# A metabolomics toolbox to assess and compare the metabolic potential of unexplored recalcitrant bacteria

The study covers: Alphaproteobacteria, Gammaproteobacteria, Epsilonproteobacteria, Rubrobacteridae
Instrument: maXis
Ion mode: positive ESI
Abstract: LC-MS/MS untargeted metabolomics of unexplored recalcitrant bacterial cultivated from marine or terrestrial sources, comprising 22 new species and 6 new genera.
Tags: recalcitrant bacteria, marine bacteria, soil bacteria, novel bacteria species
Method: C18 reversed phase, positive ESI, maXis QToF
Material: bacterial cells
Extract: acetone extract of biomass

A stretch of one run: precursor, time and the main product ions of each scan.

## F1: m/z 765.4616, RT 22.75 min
- weak (≤ 15 %): 116.009, 120.003, 284.196, 285.181, 312.228, 326.242, 427.255, 667.463, 668.465, 699.479, 719.455, 720.460
- medium (15–50 %): 698.477
- strong (> 50 %): 697.474

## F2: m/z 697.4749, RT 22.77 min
- weak (≤ 15 %): 62.982, 104.008, 116.009, 120.004, 284.196, 285.180, 312.228, 427.255, 457.265, 635.472, 668.466, 669.470
- medium (15–50 %): 667.463
- strong (> 50 %): 697.474

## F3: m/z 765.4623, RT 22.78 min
- weak (≤ 15 %): 62.982, 104.008, 116.009, 120.004, 284.197, 285.181, 312.228, 326.242, 427.254, 667.462, 668.467, 699.481, 719.455, 720.458
- medium (15–50 %): 698.477
- strong (> 50 %): 697.474

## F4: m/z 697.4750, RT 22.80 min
- weak (≤ 15 %): 62.982, 116.008, 120.003, 284.198, 285.179, 312.228, 427.255, 428.258, 457.266, 668.466, 669.469
- medium (15–50 %): 667.463
- strong (> 50 %): 697.474

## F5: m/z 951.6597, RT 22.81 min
- strong (> 50 %): 951.659

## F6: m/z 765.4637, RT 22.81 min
- weak (≤ 15 %): 62.981, 116.009, 120.003, 226.952, 284.196, 285.180, 312.228, 427.256, 428.258, 667.463, 668.466, 699.479, 719.457
- medium (15–50 %): 698.477
- strong (> 50 %): 697.475

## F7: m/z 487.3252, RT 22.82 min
- weak (≤ 15 %): 216.923, 226.952
- strong (> 50 %): 487.324

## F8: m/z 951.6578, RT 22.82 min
- weak (≤ 15 %): 639.356
- strong (> 50 %): 951.659

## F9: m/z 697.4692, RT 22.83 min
- weak (≤ 15 %): 62.981, 120.004, 226.952, 284.195, 285.181, 312.228, 427.253, 457.268, 668.468
- medium (15–50 %): 667.463
- strong (> 50 %): 697.473

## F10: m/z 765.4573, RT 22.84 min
- weak (≤ 15 %): 90.977, 116.009, 120.004, 226.953, 312.227, 427.255, 667.463, 668.464, 699.477, 719.455, 720.458, 731.992
- medium (15–50 %): 698.476
- strong (> 50 %): 697.473

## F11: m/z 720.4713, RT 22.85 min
- weak (≤ 15 %): 718.482
- strong (> 50 %): 720.473

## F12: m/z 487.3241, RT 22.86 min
- weak (≤ 15 %): 90.977, 216.923, 226.953
- strong (> 50 %): 487.325

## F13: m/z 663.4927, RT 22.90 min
- weak (≤ 15 %): 226.951, 632.420
- strong (> 50 %): 663.491

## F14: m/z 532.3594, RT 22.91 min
- weak (≤ 15 %): 489.347
- strong (> 50 %): 532.359

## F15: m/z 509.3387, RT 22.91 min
- weak (≤ 15 %): 469.378, 507.330
- strong (> 50 %): 509.338

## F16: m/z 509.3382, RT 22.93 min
- weak (≤ 15 %): 469.379, 507.330
- strong (> 50 %): 509.338

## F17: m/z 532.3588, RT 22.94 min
- weak (≤ 15 %): 530.380
- strong (> 50 %): 532.359

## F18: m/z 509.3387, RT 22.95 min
- weak (≤ 15 %): 469.379, 507.331
- strong (> 50 %): 509.337

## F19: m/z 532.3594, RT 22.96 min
- weak (≤ 15 %): 226.952, 530.378
- strong (> 50 %): 532.358

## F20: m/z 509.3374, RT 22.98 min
- weak (≤ 15 %): 469.379, 507.329
- strong (> 50 %): 509.338

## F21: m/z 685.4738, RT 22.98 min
- weak (≤ 15 %): 120.003, 656.466
- medium (15–50 %): 655.462
- strong (> 50 %): 685.474

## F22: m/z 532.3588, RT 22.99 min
- weak (≤ 15 %): 530.380
- strong (> 50 %): 532.358

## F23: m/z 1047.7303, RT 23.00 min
- weak (≤ 15 %): 90.977, 226.952
- strong (> 50 %): 1047.730

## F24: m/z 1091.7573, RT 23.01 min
- weak (≤ 15 %): 90.977, 226.950, 427.255, 685.475, 753.455
- strong (> 50 %): 1091.757

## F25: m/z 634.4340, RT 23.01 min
- weak (≤ 15 %): 158.965, 227.956, 294.939, 362.927, 430.915, 601.398, 632.418, 632.920
- medium (15–50 %): 90.977
- strong (> 50 %): 226.952, 634.434

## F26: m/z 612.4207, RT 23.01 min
- weak (≤ 15 %): 579.387, 610.406, 610.908
- strong (> 50 %): 612.421

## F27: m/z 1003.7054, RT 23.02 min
- weak (≤ 15 %): 90.977, 226.952
- strong (> 50 %): 1003.705

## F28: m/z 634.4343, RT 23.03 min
- weak (≤ 15 %): 158.964, 227.956, 294.940, 362.927, 430.916, 601.401, 601.904, 632.419, 632.920
- medium (15–50 %): 90.977
- strong (> 50 %): 226.952, 634.434

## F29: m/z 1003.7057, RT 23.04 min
- weak (≤ 15 %): 90.977, 226.952
- strong (> 50 %): 1003.706

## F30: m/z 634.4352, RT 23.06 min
- weak (≤ 15 %): 158.964, 294.939, 430.915, 601.398, 601.902, 632.419, 632.919
- medium (15–50 %): 90.977, 362.927
- strong (> 50 %): 226.952, 634.434

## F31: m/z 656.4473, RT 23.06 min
- weak (≤ 15 %): 226.952, 623.412, 623.913, 624.418, 654.431, 654.933
- strong (> 50 %): 656.447

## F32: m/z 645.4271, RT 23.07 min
- weak (≤ 15 %): 611.413, 612.419, 642.934, 643.439
- strong (> 50 %): 645.426

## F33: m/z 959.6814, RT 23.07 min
- weak (≤ 15 %): 90.977, 226.952, 413.237, 685.474, 686.479, 753.462
- strong (> 50 %): 959.680

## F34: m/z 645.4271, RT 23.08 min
- weak (≤ 15 %): 611.413, 612.924, 642.934, 643.441
- strong (> 50 %): 645.427

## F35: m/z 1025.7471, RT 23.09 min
- weak (≤ 15 %): 226.953, 413.240, 685.474, 686.476, 707.455, 753.462, 754.467, 775.443
- medium (15–50 %): 1023.733
- strong (> 50 %): 1025.747

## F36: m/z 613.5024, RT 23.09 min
- medium (15–50 %): 611.414, 611.916
- strong (> 50 %): 613.502

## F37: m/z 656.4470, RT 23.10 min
- weak (≤ 15 %): 623.414, 623.917, 654.429, 654.936
- strong (> 50 %): 656.447

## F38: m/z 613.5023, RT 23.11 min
- weak (≤ 15 %): 610.906
- medium (15–50 %): 611.414, 611.917
- strong (> 50 %): 613.502

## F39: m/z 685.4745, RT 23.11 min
- weak (≤ 15 %): 62.981, 120.003, 298.212, 413.240, 443.248, 656.465, 657.467
- medium (15–50 %): 655.463
- strong (> 50 %): 685.474

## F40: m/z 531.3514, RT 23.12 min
- weak (≤ 15 %): 530.377
- medium (15–50 %): 531.387
- strong (> 50 %): 531.351

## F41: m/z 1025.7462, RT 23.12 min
- weak (≤ 15 %): 120.003, 287.195, 413.239, 685.473, 686.479, 753.461, 754.466, 775.445
- medium (15–50 %): 1023.731
- strong (> 50 %): 1025.747

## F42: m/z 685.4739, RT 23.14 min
- weak (≤ 15 %): 62.981, 120.003, 298.210, 413.238, 443.250, 540.436, 656.467, 657.467
- medium (15–50 %): 655.463
- strong (> 50 %): 685.474

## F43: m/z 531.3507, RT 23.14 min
- weak (≤ 15 %): 530.380, 530.879
- medium (15–50 %): 531.387
- strong (> 50 %): 531.351

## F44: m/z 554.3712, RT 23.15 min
- weak (≤ 15 %): 226.951, 552.394
- strong (> 50 %): 554.372

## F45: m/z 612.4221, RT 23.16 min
- weak (≤ 15 %): 610.407, 610.907
- strong (> 50 %): 612.422

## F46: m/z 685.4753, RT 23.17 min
- weak (≤ 15 %): 120.004, 298.211, 312.228, 413.240, 656.469
- medium (15–50 %): 655.465
- strong (> 50 %): 685.474

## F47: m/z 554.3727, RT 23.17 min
- weak (≤ 15 %): 226.951, 552.391
- strong (> 50 %): 554.372

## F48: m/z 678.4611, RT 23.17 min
- weak (≤ 15 %): 612.420, 612.918, 645.426, 645.928, 676.447, 676.496, 676.945
- strong (> 50 %): 678.460

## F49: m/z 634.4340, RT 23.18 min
- weak (≤ 15 %): 90.977, 158.964, 227.955, 294.940, 362.928, 430.914, 632.420, 632.922
- medium (15–50 %): 226.952
- strong (> 50 %): 634.435

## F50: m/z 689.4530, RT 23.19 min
- weak (≤ 15 %): 90.977, 226.954, 655.440, 655.941, 656.448, 656.949, 686.957, 687.474
- strong (> 50 %): 689.454

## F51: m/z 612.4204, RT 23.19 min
- weak (≤ 15 %): 610.405, 610.909
- strong (> 50 %): 612.421

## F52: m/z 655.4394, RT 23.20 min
- weak (≤ 15 %): 623.414, 653.495
- strong (> 50 %): 655.440

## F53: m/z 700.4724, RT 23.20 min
- weak (≤ 15 %): 158.965, 294.940, 362.928, 430.914, 633.428, 634.434, 634.937, 667.441, 667.938, 698.454, 698.956
- medium (15–50 %): 90.977, 226.952
- strong (> 50 %): 700.474

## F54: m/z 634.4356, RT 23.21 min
- weak (≤ 15 %): 90.977, 158.964, 227.956, 294.940, 362.928, 430.914, 632.421, 632.923
- medium (15–50 %): 226.952
- strong (> 50 %): 634.435

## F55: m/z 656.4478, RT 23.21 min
- weak (≤ 15 %): 226.952, 654.433, 654.936
- strong (> 50 %): 656.448

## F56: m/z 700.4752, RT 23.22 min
- weak (≤ 15 %): 158.965, 294.940, 430.914, 633.928, 634.436, 634.936, 667.441, 667.943, 698.458, 698.961
- medium (15–50 %): 90.977, 226.952, 362.927
- strong (> 50 %): 700.473

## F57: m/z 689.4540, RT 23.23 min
- weak (≤ 15 %): 90.978, 226.952, 655.441, 655.943, 657.448, 687.467
- medium (15–50 %): 656.448, 656.949
- strong (> 50 %): 689.453

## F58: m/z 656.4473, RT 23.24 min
- weak (≤ 15 %): 226.951, 309.280, 654.432, 654.933
- strong (> 50 %): 656.448

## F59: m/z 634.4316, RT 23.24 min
- weak (≤ 15 %): 158.964, 227.955, 294.941, 362.928, 430.914, 632.417, 632.919
- medium (15–50 %): 90.977, 226.952
- strong (> 50 %): 634.434

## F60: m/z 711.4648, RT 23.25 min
- weak (≤ 15 %): 90.977, 226.953, 677.454, 677.954, 678.463, 678.964, 708.968, 709.479
- strong (> 50 %): 711.467
